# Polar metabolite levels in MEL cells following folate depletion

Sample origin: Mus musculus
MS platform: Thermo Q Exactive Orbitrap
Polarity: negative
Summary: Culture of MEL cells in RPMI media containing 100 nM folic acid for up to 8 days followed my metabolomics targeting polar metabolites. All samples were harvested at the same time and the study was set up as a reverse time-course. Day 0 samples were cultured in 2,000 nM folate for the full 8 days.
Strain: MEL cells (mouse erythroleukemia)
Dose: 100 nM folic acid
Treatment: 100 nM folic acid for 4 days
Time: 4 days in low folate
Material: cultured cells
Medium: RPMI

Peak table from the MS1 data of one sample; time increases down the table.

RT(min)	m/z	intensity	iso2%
0.06	98.949	4.1e5	-
0.06	100.946	1.9e5	-
0.23	232.925	2.6e5	-
0.23	310.903	8.9e4	-
0.33	89.025	5.1e5	-
0.40	128.036	4.1e5	-
0.53	232.925	2.2e5	-
0.53	234.922	2.8e4	-
0.63	125.900	2.7e4	-
0.65	310.903	7.2e4	-
0.65	370.870	5.6e4	-
0.65	292.892	3.1e4	-
0.73	94.993	1.5e5	-
0.85	232.925	4.7e5	-
0.85	310.903	1.9e5	-
0.85	370.870	1.5e5	-
0.85	194.941	1.3e5	-
0.85	154.948	1.1e5	-
0.85	233.925	7.2e4	-
0.85	254.908	7.0e4	-
0.85	132.057	5.1e4	-
0.85	234.922	4.4e4	-
0.87	122.968	5.4e5	-
0.90	89.025	5.1e5	-
0.90	135.945	4.4e5	-
0.97	95.011	2.6e4	-
1.05	232.925	3.4e5	-
1.05	310.903	1.2e5	-
1.05	173.958	8.6e4	-
1.05	292.892	5.6e4	-
1.07	199.062	2.7e4	-
1.15	125.901	3.0e4	-
1.37	232.925	3.2e5	-
1.37	154.948	1.1e5	-
1.37	310.903	9.0e4	-
1.37	194.941	8.7e4	-
1.37	174.955	6.0e4	-
1.37	430.837	3.8e4	-
1.37	125.901	2.7e4	-
1.47	125.901	3.0e4	-
